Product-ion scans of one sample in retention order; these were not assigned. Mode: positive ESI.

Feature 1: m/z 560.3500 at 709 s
(200.1998 31%),(203.0981 18%),(281.1636 17%),(283.1703 18%),(289.2007 21%),(291.2162 51%),(310.1577 21%),(333.1462 38%),(342.9758 19%),(345.2234 30%),(364.1946 17%),(406.2214 18%),(408.7114 24%),(428.2490 17%),(481.3501 18%),(488.0143 17%),(491.3085 18%),(496.2924 26%),(498.7421 20%),(520.3690 44%),(520.3841 100%),(556.8629 20%)

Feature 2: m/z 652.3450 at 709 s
(103.0755 4%),(125.9383 4%),(159.1386 5%),(237.1218 8%),(237.1317 18%),(259.1791 8%),(260.1814 8%),(281.1901 7%),(283.2686 6%),(286.2000 5%),(295.1703 5%),(309.2746 4%),(335.1586 4%),(418.8472 4%),(495.3135 6%),(544.4797 5%),(573.4047 7%),(591.9686 4%),(611.2994 5%),(624.3952 6%),(629.3871 4%),(652.3522 100%)

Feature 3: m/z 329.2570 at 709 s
(69.0691 41%),(95.0851 45%),(97.1035 96%),(105.0724 78%),(169.1008 87%),(171.1158 75%),(188.0754 43%),(189.1347 93%),(205.0846 41%),(206.1008 45%),(209.0904 40%),(213.0871 48%),(227.1044 100%),(233.0949 88%),(238.1260 46%),(239.1374 40%),(243.1674 54%),(263.1515 56%),(265.1622 57%),(270.1420 62%),(273.1654 59%),(312.1997 62%)

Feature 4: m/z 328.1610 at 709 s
(83.0883 23%),(96.9292 29%),(110.1031 26%),(113.1349 25%),(171.1246 23%),(175.0811 33%),(181.0661 22%),(184.0912 23%),(203.0931 37%),(210.0960 26%),(213.1221 25%),(222.1027 29%),(227.0807 27%),(227.1459 29%),(250.1624 22%),(254.1178 35%),(256.1569 22%),(265.1625 22%),(267.1330 34%),(273.1206 42%),(311.1946 100%),(311.2862 24%)

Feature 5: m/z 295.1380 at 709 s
(91.0526 16%),(95.0852 17%),(119.0862 16%),(133.0636 15%),(153.0774 26%),(166.0761 18%),(181.1056 32%),(183.0845 16%),(183.1196 17%),(195.0851 24%),(196.1185 26%),(209.0999 100%),(210.1019 41%),(211.1111 69%),(225.0911 35%),(225.1315 32%),(226.1007 53%),(251.1166 26%),(253.1209 26%),(255.2325 29%),(277.1559 25%),(277.1693 30%)

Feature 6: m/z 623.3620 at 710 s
(114.0893 14%),(210.0920 15%),(211.1098 24%),(246.0509 15%),(294.2000 15%),(297.0982 16%),(318.1673 29%),(325.1763 25%),(395.2400 22%),(425.2516 15%),(430.2636 17%),(447.3011 23%),(462.2615 15%),(471.3360 19%),(484.0194 19%),(512.2820 19%),(519.2124 15%),(551.4827 23%),(576.4019 18%),(579.3040 18%),(605.3842 20%),(623.3546 100%)

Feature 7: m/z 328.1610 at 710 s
(83.0889 40%),(124.1266 40%),(143.0556 47%),(143.0756 44%),(157.0692 45%),(158.0670 45%),(168.0806 60%),(169.1078 46%),(196.0934 62%),(209.0989 53%),(216.1468 40%),(221.0910 40%),(222.0905 61%),(228.1015 71%),(233.1395 44%),(269.0331 64%),(278.1661 43%),(287.2075 43%),(296.1606 51%),(310.1778 59%),(311.1868 100%),(311.1996 61%)

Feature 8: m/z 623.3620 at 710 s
(211.1150 35%),(247.2530 51%),(265.2029 71%),(279.1858 53%),(311.1711 84%),(313.1873 51%),(325.2865 98%),(326.2111 52%),(335.1702 47%),(346.2507 36%),(361.3181 36%),(367.2314 54%),(422.6810 100%),(442.2614 36%),(465.1847 40%),(472.7881 57%),(534.3280 77%),(565.2778 45%),(582.3300 90%),(583.2807 36%),(605.2785 51%),(608.3455 51%)

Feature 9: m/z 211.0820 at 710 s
(127.0574 8%),(128.0654 9%),(141.0760 9%),(142.0754 8%),(143.0816 6%),(147.1228 7%),(151.0563 6%),(153.0685 32%),(153.0775 11%),(154.0811 7%),(165.1065 5%),(167.0922 6%),(168.0906 22%),(168.1027 18%),(178.0749 8%),(178.0826 7%),(181.0926 6%),(183.1108 6%),(195.0852 7%),(195.0938 5%),(196.0878 100%),(197.0946 26%)

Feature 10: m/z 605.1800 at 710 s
(146.1344 79%),(157.1452 45%),(187.0958 81%),(222.1457 42%),(253.2012 42%),(262.1315 40%),(268.7441 53%),(295.1705 100%),(307.1792 40%),(309.1876 50%),(324.1533 42%),(326.1797 68%),(350.1672 66%),(350.1790 57%),(357.2326 44%),(365.1781 47%),(415.2421 69%),(439.2980 44%),(479.2899 45%),(479.3170 94%),(501.4209 40%),(503.8188 50%)

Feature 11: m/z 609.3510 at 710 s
(118.0652 17%),(132.0990 12%),(211.1129 23%),(224.1249 9%),(279.1740 16%),(281.1930 24%),(281.2048 14%),(283.1844 17%),(283.2654 12%),(294.1876 9%),(295.1758 20%),(297.1971 11%),(327.1566 100%),(328.1626 30%),(382.2637 10%),(409.1409 15%),(473.0503 12%),(492.3538 22%),(518.3047 9%),(531.0728 20%),(554.3606 12%),(569.2059 14%)

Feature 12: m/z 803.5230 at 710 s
(133.1089 100%),(191.1755 39%),(207.0739 84%),(225.8970 39%),(269.2189 49%),(270.1284 51%),(297.1895 53%),(389.2395 43%),(402.3472 43%),(426.7417 59%),(442.2126 71%),(505.2126 63%),(507.2517 65%),(555.3624 51%),(556.3414 67%),(588.3652 39%),(651.0959 45%),(661.3375 45%),(683.5296 57%),(744.4594 41%),(768.5851 41%),(780.8770 78%)

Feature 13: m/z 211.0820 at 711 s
(141.0692 6%),(153.0685 13%),(155.0856 5%),(155.0923 4%),(156.0943 8%),(165.0716 9%),(166.0788 4%),(167.0803 9%),(168.0935 13%),(168.0995 5%),(178.0693 4%),(178.0760 5%),(181.0659 13%),(193.1075 9%),(195.0851 15%),(196.0893 100%),(211.0839 5%)

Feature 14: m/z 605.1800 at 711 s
(183.1049 44%),(206.1310 36%),(225.1237 31%),(237.1267 38%),(237.1356 51%),(240.1137 35%),(243.1102 39%),(273.1010 51%),(276.1261 39%),(281.1578 46%),(283.1930 44%),(309.1808 100%),(311.2038 40%),(323.1656 39%),(342.2747 60%),(422.2780 59%),(485.3188 52%),(524.2955 53%),(546.3566 61%),(577.3897 33%),(577.7173 36%),(588.3594 39%)

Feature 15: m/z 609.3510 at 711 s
(117.0579 5%),(193.1284 8%),(211.1046 9%),(211.1177 12%),(224.1158 6%),(265.1553 5%),(296.1815 9%),(297.1873 18%),(297.1967 6%),(298.0421 5%),(309.1811 5%),(327.1544 47%),(328.1521 7%),(328.1750 5%),(381.2086 4%),(432.2491 14%),(461.3289 5%),(553.3031 5%),(567.3844 5%),(569.3535 4%),(574.1371 7%),(609.3560 100%)

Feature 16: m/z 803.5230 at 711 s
(129.0956 13%),(189.0983 34%),(344.1769 17%),(365.1860 14%),(509.2455 13%),(546.8335 19%),(548.3190 17%),(562.3691 22%),(586.4829 13%),(601.8862 18%),(603.0343 15%),(625.3600 15%),(691.4307 17%),(719.4503 15%),(736.3011 16%),(746.4895 15%),(750.5740 24%),(760.0535 13%),(774.5182 13%),(780.2279 14%),(784.9456 16%),(803.5179 100%)

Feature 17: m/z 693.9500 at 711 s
(280.1804 2%),(281.2699 2%),(368.3919 2%),(381.2397 2%),(413.1862 7%),(413.2005 5%),(413.2141 1%),(416.2303 2%),(508.8912 2%),(520.8392 1%),(530.8969 3%),(534.6276 3%),(547.7214 2%),(561.3277 1%),(566.7122 1%),(579.2979 2%),(588.4484 2%),(629.0173 2%),(653.3862 4%),(659.3425 2%),(676.6535 2%),(693.9587 100%)

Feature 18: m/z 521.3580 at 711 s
(101.0686 13%),(142.1616 6%),(188.1115 18%),(207.0320 8%),(209.0820 8%),(222.0968 6%),(224.0741 9%),(239.1269 100%),(240.1427 9%),(281.0475 8%),(281.1935 6%),(282.0459 6%),(282.0586 7%),(283.0527 18%),(284.0631 6%),(321.1472 7%),(325.2088 7%),(381.2834 8%),(389.0511 7%),(398.9948 6%),(416.1076 6%),(480.2349 8%)

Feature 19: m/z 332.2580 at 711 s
(151.1146 65%),(155.0835 40%),(161.0384 46%),(162.1382 44%),(169.0688 48%),(176.0724 40%),(176.1557 40%),(202.1608 46%),(214.1056 42%),(226.0979 40%),(228.1093 40%),(233.2169 48%),(240.1129 62%),(243.1298 52%),(259.1584 54%),(259.2106 100%),(262.2224 63%),(264.2335 46%),(270.1905 58%),(273.2553 48%),(275.1732 46%),(284.0718 46%)

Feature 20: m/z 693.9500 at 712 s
(109.0818 2%),(233.1170 1%),(289.0712 1%),(303.2333 1%),(364.1595 1%),(370.0262 2%),(392.3499 1%),(393.8452 1%),(411.3083 2%),(413.1941 12%),(438.3573 1%),(535.3370 1%),(563.3242 3%),(599.3210 2%),(603.3278 1%),(617.3186 1%),(624.1024 1%),(653.3907 3%),(659.3038 2%),(659.3729 2%),(670.7297 3%),(693.9581 100%)

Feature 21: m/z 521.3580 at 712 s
(104.1086 5%),(149.0639 7%),(152.0743 7%),(211.1136 12%),(223.0623 15%),(224.0715 6%),(236.1239 7%),(239.1049 5%),(239.1251 100%),(240.1318 14%),(281.0536 29%),(282.0537 17%),(283.0504 19%),(304.1942 9%),(323.1736 11%),(327.9688 6%),(327.9797 6%),(329.9777 7%),(337.6842 8%),(395.2401 7%),(429.2777 6%),(481.2406 6%)

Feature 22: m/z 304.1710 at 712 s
(69.0396 34%),(107.0837 45%),(123.1286 31%),(179.0791 28%),(179.1025 29%),(181.1047 76%),(193.1034 25%),(195.0559 31%),(204.1208 41%),(207.1145 47%),(216.1199 100%),(221.2230 28%),(230.1241 32%),(233.1348 35%),(234.1466 34%),(252.9674 28%),(253.0474 29%),(274.1595 30%),(276.0325 35%),(276.1780 32%),(289.1852 66%),(290.1933 81%)

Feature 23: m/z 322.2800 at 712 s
(95.0841 5%),(120.0803 5%),(174.1043 4%),(196.1335 5%),(198.1333 6%),(199.0786 18%),(213.1270 5%),(214.1310 4%),(248.9883 20%),(250.1717 4%),(265.0231 45%),(266.0214 5%),(267.0020 4%),(281.0505 100%),(282.0540 38%),(282.0677 8%),(322.2752 7%)

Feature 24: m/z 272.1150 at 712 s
(117.0508 14%),(118.0490 14%),(119.0809 14%),(132.0895 14%),(158.0998 22%),(159.0786 17%),(187.1222 14%),(189.1115 18%),(189.1212 30%),(191.0794 37%),(208.0923 18%),(216.0971 14%),(230.1344 27%),(230.1428 30%),(231.0242 13%),(231.1280 15%),(242.0919 18%),(243.1106 24%),(257.1246 100%),(258.1277 64%),(259.1382 13%),(261.0851 21%)

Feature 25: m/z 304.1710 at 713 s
(109.0686 68%),(131.0845 100%),(166.0801 31%),(167.0906 35%),(168.1092 56%),(191.0866 80%),(216.0293 39%),(218.0796 36%),(220.1072 34%),(220.1224 64%),(221.1308 39%),(222.1228 31%),(234.1345 48%),(235.1235 32%),(246.1292 31%),(246.1421 75%),(246.2169 31%),(265.7413 56%),(277.1853 79%),(287.1761 40%),(287.2588 36%),(290.1892 34%)

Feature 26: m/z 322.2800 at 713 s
(199.0778 9%),(248.9915 15%),(249.9924 5%),(264.1706 8%),(265.0185 53%),(265.0395 4%),(281.0521 100%),(282.0466 21%),(282.0597 15%)

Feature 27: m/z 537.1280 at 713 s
(89.0575 22%),(133.0843 17%),(143.0855 17%),(147.0721 22%),(207.0355 21%),(211.1105 22%),(223.0624 23%),(223.8857 17%),(266.9992 26%),(268.1809 23%),(279.1808 22%),(280.2008 16%),(281.0431 37%),(281.0532 100%),(311.1478 18%),(337.2445 31%),(355.0704 93%),(356.0827 89%),(413.8113 27%),(415.0357 29%),(439.2099 21%),(486.3529 27%)

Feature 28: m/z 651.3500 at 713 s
(91.0579 39%),(140.9635 41%),(159.1479 58%),(161.1252 74%),(163.0396 36%),(203.1622 38%),(211.1115 80%),(247.1933 36%),(258.1503 36%),(281.1866 86%),(283.1755 74%),(302.2164 33%),(314.1877 48%),(340.1689 100%),(353.1706 65%),(353.3243 36%),(364.6673 47%),(447.2521 36%),(453.1562 44%),(505.3371 35%),(573.0446 36%),(615.3429 39%)

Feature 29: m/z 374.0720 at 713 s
(73.0453 22%),(97.1063 7%),(149.0413 5%),(255.1780 4%),(259.1619 4%),(266.9999 44%),(267.0107 12%),(268.0017 100%),(269.0015 52%),(281.2342 9%),(283.0568 16%),(342.0345 5%),(356.0690 15%),(357.0648 12%),(357.0809 5%)

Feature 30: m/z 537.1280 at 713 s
(149.0455 9%),(211.1102 14%),(221.0803 14%),(223.1229 16%),(266.9937 26%),(267.0076 10%),(268.1843 7%),(271.1244 8%),(281.0432 18%),(281.0563 100%),(282.0468 20%),(317.1782 10%),(320.2375 11%),(326.9696 13%),(326.9823 11%),(342.0204 15%),(355.0667 23%),(355.0819 36%),(356.0824 9%),(371.1093 8%),(395.3041 9%),(420.3549 8%)

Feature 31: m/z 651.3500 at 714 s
(115.1070 3%),(215.1497 3%),(227.1293 3%),(266.0513 3%),(277.1651 7%),(279.1674 3%),(281.1917 8%),(291.1826 3%),(308.3055 3%),(326.1604 2%),(327.1423 4%),(351.1534 3%),(351.1770 4%),(354.1809 4%),(370.1650 4%),(371.1385 2%),(438.4231 5%),(533.6743 4%),(607.3889 7%),(623.4094 3%),(634.3248 3%),(651.3567 100%)

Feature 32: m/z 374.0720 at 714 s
(55.0612 4%),(73.0482 34%),(74.0454 5%),(74.0494 6%),(95.0884 10%),(149.0447 6%),(155.9909 5%),(177.1139 4%),(266.9983 50%),(267.0137 18%),(267.9996 100%),(268.9966 54%),(269.0107 27%),(270.0081 18%),(282.0759 5%),(283.0636 6%),(288.1053 7%),(301.1119 6%),(340.0392 5%),(346.3050 7%),(356.0720 27%),(357.0635 17%)

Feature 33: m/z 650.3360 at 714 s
(127.1177 51%),(145.0765 24%),(188.1190 24%),(220.9757 28%),(237.1344 27%),(267.1378 25%),(303.2002 42%),(304.1451 24%),(313.1878 63%),(321.1237 25%),(327.1526 29%),(337.1828 76%),(339.1565 28%),(359.7513 100%),(378.1705 25%),(421.2699 42%),(441.2200 34%),(451.2910 29%),(483.8562 25%),(513.7404 30%),(592.3264 26%),(632.3281 38%)

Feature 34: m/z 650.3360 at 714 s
(159.1519 47%),(164.0697 47%),(175.1573 49%),(205.1438 44%),(238.1469 35%),(265.1360 72%),(277.1518 33%),(317.2154 41%),(337.1733 65%),(337.1855 44%),(339.1501 32%),(351.1609 35%),(370.1789 80%),(370.1925 100%),(472.3180 53%),(481.2625 56%),(520.3612 35%),(556.3199 37%),(588.4174 43%),(602.2271 41%),(602.3995 45%),(619.8873 35%)

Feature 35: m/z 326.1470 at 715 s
(107.0855 50%),(145.0731 43%),(159.1253 52%),(187.2300 60%),(202.1265 69%),(203.1618 39%),(210.0936 55%),(237.1216 100%),(243.1033 42%),(248.1199 51%),(251.1318 92%),(267.0052 70%),(268.1409 47%),(268.9797 80%),(276.1349 44%),(280.1364 45%),(285.1030 69%),(285.2213 41%),(285.3034 85%),(286.1024 40%),(294.1479 99%),(320.8486 40%)

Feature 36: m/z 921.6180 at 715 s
(99.0446 1%),(139.1118 1%),(191.1303 1%),(239.1357 2%),(329.7308 1%),(411.0510 2%),(477.2963 4%),(525.0924 1%),(629.2637 4%),(697.2827 1%),(698.6223 2%),(700.7654 2%),(710.3744 2%),(721.2443 2%),(735.4085 2%),(792.3084 2%),(805.9061 3%),(853.5238 1%),(876.5788 3%),(880.3357 2%),(885.4916 5%),(921.6138 100%)

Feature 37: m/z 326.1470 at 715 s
(143.0835 36%),(145.1043 44%),(159.1204 27%),(171.0771 32%),(175.0471 27%),(181.0979 40%),(211.0625 28%),(211.1103 30%),(212.0847 40%),(237.1150 73%),(237.1281 28%),(238.1269 40%),(240.1069 52%),(252.1468 63%),(256.1170 27%),(267.0037 94%),(268.9799 34%),(284.3016 43%),(285.1043 100%),(286.3160 44%),(291.1618 28%),(309.1590 30%)

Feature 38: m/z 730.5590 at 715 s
(89.0564 12%),(89.0617 21%),(99.1192 10%),(133.0834 50%),(211.1547 44%),(223.1657 13%),(265.1654 12%),(299.2895 24%),(329.2230 11%),(329.3023 11%),(344.3152 12%),(415.2669 14%),(430.2806 10%),(431.3751 10%),(525.2861 11%),(558.3607 10%),(685.4592 13%),(685.4891 17%),(690.5961 13%),(713.5381 34%),(714.5518 36%),(730.5688 100%)

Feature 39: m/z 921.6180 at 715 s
(103.0720 2%),(211.1060 2%),(235.1421 2%),(264.1997 2%),(314.2147 2%),(395.2663 5%),(429.3412 2%),(478.2760 4%),(545.3851 2%),(578.1027 2%),(596.3877 2%),(622.3120 2%),(649.7418 3%),(662.2437 2%),(695.4563 3%),(733.6865 2%),(767.4803 2%),(822.5135 2%),(848.4692 3%),(879.3756 4%),(904.7601 2%),(921.6169 100%)

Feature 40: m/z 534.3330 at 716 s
(110.1002 4%),(115.0773 6%),(211.1112 12%),(222.1864 14%),(225.1000 6%),(237.0811 6%),(237.1388 20%),(252.8744 5%),(262.1375 4%),(301.0876 8%),(305.1532 100%),(306.1550 12%),(313.1192 7%),(335.1648 40%),(411.1627 11%),(500.3588 5%)

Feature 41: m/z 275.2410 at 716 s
(77.0387 39%),(77.8720 17%),(79.0560 29%),(83.0828 25%),(91.0516 17%),(93.0691 83%),(93.0752 45%),(95.0883 71%),(107.0848 88%),(109.1026 34%),(121.1011 89%),(123.1204 30%),(135.1240 59%),(136.1196 25%),(137.0980 17%),(147.1263 19%),(149.1350 100%),(177.1562 18%),(233.1035 21%),(260.1436 39%),(261.0781 62%),(261.1623 37%)

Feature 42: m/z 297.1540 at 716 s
(109.0911 18%),(143.0865 18%),(145.1074 18%),(169.1036 41%),(173.1051 23%),(174.1041 31%),(185.0992 19%),(185.1192 31%),(186.1891 42%),(195.1183 26%),(209.0991 42%),(211.1109 100%),(211.2084 21%),(213.0522 21%),(213.1293 19%),(227.0968 49%),(227.1084 26%),(236.1209 30%),(237.1317 27%),(250.1362 33%),(269.1897 94%),(282.1535 19%)

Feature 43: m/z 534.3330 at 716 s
(211.1082 20%),(211.1187 14%),(222.1873 23%),(223.1913 7%),(237.1256 4%),(238.1526 7%),(249.1314 5%),(261.1116 5%),(283.1761 7%),(304.2429 11%),(305.1403 25%),(305.1566 100%),(306.1540 7%),(306.1743 7%),(307.1334 5%),(335.1677 12%),(338.3315 5%),(365.7974 5%),(374.2130 10%),(483.4839 4%),(490.3583 4%),(492.9860 4%)

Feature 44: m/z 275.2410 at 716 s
(77.0348 39%),(77.0416 27%),(91.0542 27%),(93.0705 100%),(95.0864 26%),(105.0690 27%),(107.0852 50%),(107.0910 46%),(109.1039 26%),(121.1000 85%),(121.1075 27%),(122.1107 18%),(135.1196 59%),(159.1160 24%),(177.0970 25%),(184.1110 21%),(203.0842 26%),(247.1337 23%),(260.1366 23%),(260.1451 25%),(260.1539 21%),(261.0785 38%)

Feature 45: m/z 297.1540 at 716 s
(83.0894 18%),(166.0236 19%),(171.1038 24%),(173.0950 26%),(186.1817 18%),(208.1445 16%),(209.0973 22%),(209.1069 17%),(211.0797 15%),(211.1082 40%),(211.1178 100%),(213.0838 17%),(214.0959 16%),(214.1727 19%),(223.1177 30%),(226.1734 16%),(227.0963 24%),(227.1122 53%),(237.1574 18%),(269.1916 59%),(282.1888 17%),(297.1497 18%)

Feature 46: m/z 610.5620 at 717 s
(213.0879 5%),(253.1326 12%),(255.1298 5%),(255.2402 19%),(264.0839 7%),(282.1917 5%),(283.2651 100%),(284.2645 7%),(295.1695 10%),(297.1864 17%),(298.1797 5%),(298.1916 6%),(299.1952 24%),(309.1927 5%),(311.2934 5%),(312.3009 18%),(327.1578 16%),(328.1628 21%),(329.1621 9%),(568.4313 5%),(599.3448 5%),(610.5548 22%)

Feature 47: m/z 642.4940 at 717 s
(85.1069 10%),(89.0548 14%),(89.0618 26%),(127.1477 11%),(131.0696 14%),(133.0870 100%),(169.1972 9%),(177.1121 35%),(210.1579 16%),(251.1829 11%),(255.2719 13%),(298.2017 11%),(299.2851 12%),(299.2971 46%),(313.1783 88%),(313.1918 21%),(314.1923 23%),(415.2486 10%),(415.2672 14%),(625.5028 27%),(626.4907 10%),(642.4937 10%)

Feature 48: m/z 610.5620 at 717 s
(200.0868 5%),(211.1078 9%),(211.1224 6%),(215.1036 9%),(241.1955 7%),(255.1462 8%),(255.2300 14%),(279.1749 5%),(281.1888 8%),(282.2025 6%),(283.2632 100%),(284.2701 9%),(299.2016 15%),(310.2989 6%),(311.2964 6%),(314.1939 5%),(327.1596 12%),(327.1782 8%),(328.1626 23%),(329.1614 5%),(429.2747 7%),(569.2978 7%)

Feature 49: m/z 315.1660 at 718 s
(187.1579 16%),(195.1162 24%),(198.1030 42%),(198.1093 26%),(199.1138 21%),(206.1445 18%),(209.1012 18%),(211.1132 41%),(213.1263 23%),(223.1083 37%),(223.1188 62%),(227.1032 17%),(227.1147 21%),(237.1296 51%),(241.1194 55%),(241.1295 100%),(242.1269 24%),(250.1308 25%),(250.1437 18%),(251.1479 22%),(279.1740 27%),(301.0721 27%)

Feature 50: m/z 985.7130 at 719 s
(504.3456 100%),(505.3435 13%),(505.3669 5%),(985.7042 24%)

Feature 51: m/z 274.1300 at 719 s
(55.0539 15%),(58.0640 22%),(88.0742 15%),(95.0919 19%),(149.1162 19%),(175.1077 22%),(182.0982 15%),(198.0124 17%),(216.1013 40%),(227.8548 16%),(228.1146 35%),(243.1115 18%),(244.1197 15%),(245.1078 15%),(246.1313 22%),(256.2661 15%),(258.1376 16%),(259.1330 100%),(259.1465 97%),(260.1553 19%),(261.0718 21%),(272.1458 32%)

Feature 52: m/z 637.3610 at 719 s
(186.1245 64%),(225.1372 66%),(226.0985 56%),(279.1903 57%),(282.1837 45%),(282.2514 39%),(284.2829 34%),(309.1993 37%),(321.1819 66%),(341.2162 100%),(351.0584 67%),(354.1790 45%),(359.1685 40%),(368.1381 46%),(547.0411 33%),(577.3664 48%),(596.4263 53%),(597.3250 39%),(605.3991 48%),(609.3842 34%),(619.6501 68%),(620.2040 34%)

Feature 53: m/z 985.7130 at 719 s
(504.3466 100%),(505.3422 10%),(505.3607 15%)

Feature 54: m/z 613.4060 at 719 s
(89.0633 8%),(98.0680 6%),(117.0987 9%),(165.1312 9%),(175.1351 10%),(175.1474 6%),(176.1430 5%),(221.1418 5%),(233.1748 11%),(278.1868 6%),(279.1732 8%),(283.2257 5%),(288.1567 6%),(301.2057 5%),(305.8527 6%),(318.1704 5%),(393.1288 5%),(491.3353 6%),(568.3835 8%),(583.9230 12%),(595.4056 19%),(613.4019 100%)

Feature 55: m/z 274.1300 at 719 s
(81.0706 13%),(88.0804 32%),(106.0841 11%),(147.0787 18%),(149.0451 14%),(171.0889 18%),(180.0778 14%),(192.0973 18%),(204.0906 17%),(205.0930 21%),(219.0632 13%),(219.1224 16%),(229.0876 15%),(230.0293 20%),(244.1166 22%),(246.1259 17%),(247.1681 15%),(258.1181 14%),(258.1285 26%),(259.1331 100%),(260.1414 23%),(261.0734 15%)

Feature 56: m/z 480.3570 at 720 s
(167.0831 12%),(181.9007 11%),(185.0970 25%),(197.1300 20%),(200.1955 27%),(200.2022 69%),(211.1100 11%),(253.1976 27%),(254.2072 15%),(263.1799 18%),(279.1734 13%),(280.1773 27%),(280.2140 12%),(281.1850 16%),(360.1200 17%),(361.3025 11%),(365.1902 13%),(402.2417 21%),(415.2646 14%),(439.3191 100%),(441.3031 22%),(480.3635 25%)

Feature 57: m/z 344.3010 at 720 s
(80.9489 100%),(116.0590 51%),(121.0979 51%),(135.0325 51%),(144.0894 82%),(146.1007 78%),(149.0962 39%),(187.0717 49%),(189.0649 49%),(216.0968 53%),(219.1042 41%),(223.1109 49%),(223.1364 45%),(235.1172 51%),(243.1735 80%),(247.1530 55%),(251.1326 45%),(273.0871 43%),(275.1612 47%),(288.0414 47%),(329.3017 45%),(337.7534 49%)

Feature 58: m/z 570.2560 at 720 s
(133.0841 16%),(237.1250 24%),(279.1407 42%),(280.1421 14%),(292.1846 11%),(292.1978 11%),(293.1501 37%),(303.1358 30%),(337.1896 14%),(378.2520 16%),(457.1657 17%),(457.1881 22%),(458.1833 21%),(472.2065 100%),(473.1983 29%),(473.2210 26%),(485.2105 29%),(486.2117 15%),(513.2455 30%),(528.4794 13%),(555.2509 88%),(556.2553 21%)

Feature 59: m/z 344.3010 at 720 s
(80.9483 3%),(111.1207 3%),(123.1189 3%),(138.0892 6%),(147.1141 6%),(149.1229 3%),(158.0969 3%),(163.1519 4%),(173.0621 3%),(187.1512 3%),(193.2000 5%),(203.1705 3%),(206.2150 4%),(231.1261 3%),(265.1611 3%),(266.1280 4%),(281.1434 3%),(285.3101 3%),(298.1781 3%),(300.9038 3%),(328.2621 3%),(344.2969 100%)

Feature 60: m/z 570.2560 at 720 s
(237.1265 15%),(242.1025 15%),(279.1365 36%),(279.1486 38%),(279.1881 18%),(291.1389 13%),(293.1479 11%),(303.1415 13%),(371.2340 16%),(457.1742 47%),(457.2168 16%),(458.1842 23%),(471.1935 23%),(472.1929 62%),(472.2122 56%),(473.1911 18%),(473.2130 16%),(513.2440 48%),(514.2437 39%),(540.2692 11%),(555.2543 100%),(556.2610 30%)

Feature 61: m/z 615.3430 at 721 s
(89.0603 2%),(89.0653 4%),(144.0735 4%),(195.1256 3%),(212.1186 2%),(254.1448 6%),(269.1466 2%),(270.1371 2%),(283.2089 2%),(287.2386 2%),(296.6825 2%),(306.1945 2%),(313.1751 3%),(321.1502 3%),(335.1623 5%),(338.2095 2%),(429.2748 2%),(444.2933 3%),(445.2745 2%),(447.3065 4%),(583.8953 3%),(615.3414 100%)

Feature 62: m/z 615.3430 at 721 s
(113.1442 2%),(116.0892 4%),(133.0933 3%),(181.1254 3%),(223.1555 3%),(265.1847 3%),(283.2159 3%),(295.1695 3%),(301.1519 2%),(318.1438 4%),(320.1917 2%),(321.1467 3%),(416.2620 3%),(416.2794 6%),(421.2323 3%),(425.3329 3%),(441.3294 2%),(445.3242 2%),(446.2954 5%),(582.3384 2%),(601.0038 3%),(615.3455 100%)

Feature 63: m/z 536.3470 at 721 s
(95.0927 79%),(97.0999 34%),(170.1124 42%),(184.8912 43%),(211.0658 42%),(211.1044 33%),(223.8883 97%),(225.1132 100%),(251.1159 33%),(253.1181 84%),(258.1829 43%),(268.1823 37%),(269.1182 36%),(283.2773 61%),(341.3578 45%),(413.8032 57%),(418.7202 42%),(429.2767 39%),(451.1691 42%),(477.3056 54%),(500.3029 34%),(501.3228 37%)

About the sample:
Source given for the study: cover crops
Preparation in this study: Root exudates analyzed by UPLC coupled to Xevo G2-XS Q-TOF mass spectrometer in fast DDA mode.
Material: root exudate
Dataset: CoverCrop RootExudates LCMS/MS DDA
Tags: cover crops
Accession: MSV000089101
